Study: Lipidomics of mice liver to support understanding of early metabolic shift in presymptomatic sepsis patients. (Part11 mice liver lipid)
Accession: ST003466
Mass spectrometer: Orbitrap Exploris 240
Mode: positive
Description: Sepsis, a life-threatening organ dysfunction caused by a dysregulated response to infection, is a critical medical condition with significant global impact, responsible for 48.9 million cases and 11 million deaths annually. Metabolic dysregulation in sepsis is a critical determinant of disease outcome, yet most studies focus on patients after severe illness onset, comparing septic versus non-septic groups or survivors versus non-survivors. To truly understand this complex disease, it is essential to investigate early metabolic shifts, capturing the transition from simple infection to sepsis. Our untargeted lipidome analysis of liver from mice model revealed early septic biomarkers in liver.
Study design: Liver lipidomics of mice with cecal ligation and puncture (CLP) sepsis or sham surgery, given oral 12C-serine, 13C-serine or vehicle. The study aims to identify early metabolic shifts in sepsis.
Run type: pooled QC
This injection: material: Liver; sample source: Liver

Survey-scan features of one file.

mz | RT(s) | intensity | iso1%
982.252 | 846 | 3.9e5 | -
1191.313 | 847 | 2.4e6 | 97
1190.309 | 847 | 2.0e6 | -
1262.356 | 847 | 1.4e6 | 114
1250.227 | 847 | 1.3e6 | 121
608.598 | 847 | 1.3e6 | 45
1140.214 | 847 | 1.1e6 | -
630.580 | 847 | 7.8e5 | -
1155.182 | 847 | 6.1e5 | 111
983.252 | 847 | 4.9e5 | -
1334.215 | 847 | 4.5e5 | -
1373.269 | 847 | 3.6e5 | -
590.587 | 847 | 3.4e5 | -
1124.196 | 847 | 3.3e5 | -
1228.222 | 847 | 3.3e5 | -
681.687 | 847 | 3.0e5 | -
664.457 | 848 | 1.5e6 | -
1024.341 | 848 | 1.4e6 | 80
1052.371 | 848 | 8.8e5 | 84
1142.194 | 848 | 6.7e5 | 65
1038.353 | 848 | 4.7e5 | 100
1421.273 | 848 | 4.2e5 | -
1474.339 | 848 | 2.9e5 | -
1480.242 | 848 | 8.0e5 | -
1348.153 | 848 | 4.6e5 | 80
758.222 | 848 | 3.8e5 | -
1289.185 | 848 | 3.6e5 | -
810.599 | 848 | 3.6e5 | -
565.567 | 848 | 3.5e5 | -
708.512 | 849 | 1.8e6 | 47
1183.418 | 849 | 1.7e6 | 89
1202.225 | 849 | 1.7e6 | -
1182.415 | 849 | 1.5e6 | -
1294.286 | 849 | 1.1e6 | 102
770.259 | 849 | 9.9e5 | -
983.298 | 849 | 7.7e5 | -
723.532 | 849 | 7.6e5 | -
1273.255 | 849 | 6.7e5 | -
1416.288 | 849 | 6.4e5 | -
1071.133 | 849 | 4.2e5 | -
1462.210 | 849 | 3.9e5 | -
537.535 | 849 | 3.6e5 | -
1152.312 | 849 | 3.3e5 | -
1203.226 | 849 | 2.2e6 | -
888.303 | 849 | 1.8e6 | 86
1354.254 | 849 | 1.4e6 | 123
771.259 | 849 | 9.9e5 | 72
1252.333 | 849 | 7.1e5 | 109
701.409 | 849 | 5.3e5 | -
685.204 | 849 | 3.5e5 | -
1146.333 | 850 | 1.0e6 | -
1444.377 | 850 | 7.1e5 | -
758.258 | 851 | 2.3e6 | 74
1284.361 | 851 | 1.3e6 | 85
1282.367 | 851 | 3.2e6 | -
1354.535 | 851 | 1.0e6 | -
324.335 | 851 | 9.0e5 | -
227.448 | 851 | 9.0e5 | -
1295.526 | 852 | 4.1e6 | 123
1321.379 | 852 | 3.8e6 | -
1259.331 | 852 | 3.2e6 | 102
359.028 | 852 | 2.8e6 | -
1295.624 | 852 | 2.7e6 | 106
299.062 | 852 | 2.6e6 | -
1335.392 | 852 | 2.6e6 | -
268.978 | 852 | 2.4e6 | -
355.070 | 852 | 2.4e6 | 33
1295.104 | 852 | 2.3e6 | 120
1279.337 | 852 | 2.1e6 | -
1320.381 | 852 | 1.6e6 | -
324.097 | 852 | 1.4e6 | 53
323.847 | 852 | 1.4e6 | 60
1445.380 | 852 | 1.2e6 | 99
323.585 | 852 | 1.1e6 | -
324.085 | 852 | 1.0e6 | -
1151.306 | 852 | 9.6e5 | -
445.120 | 852 | 9.5e5 | -
203.086 | 853 | 3.4e6 | -
285.009 | 853 | 2.0e6 | -
837.681 | 853 | 1.4e6 | 76
323.597 | 853 | 1.3e6 | -
1280.361 | 853 | 3.0e6 | 99
1283.365 | 853 | 2.5e6 | -
1356.324 | 854 | 1.4e6 | -
1413.375 | 854 | 1.1e6 | -
1412.381 | 854 | 6.6e5 | -
1415.371 | 854 | 5.4e5 | -
1161.346 | 855 | 2.3e6 | 87
642.602 | 855 | 1.2e6 | -
687.514 | 855 | 8.9e5 | -
722.528 | 855 | 8.4e5 | -
1252.331 | 855 | 4.3e5 | -
656.620 | 855 | 9.5e5 | -
647.458 | 855 | 7.9e5 | 62
1072.306 | 855 | 7.3e5 | -
1448.381 | 855 | 5.4e5 | -
681.494 | 855 | 4.9e5 | -
850.250 | 855 | 4.3e5 | -
1085.308 | 856 | 1.4e6 | 95
1308.300 | 856 | 8.1e5 | 103
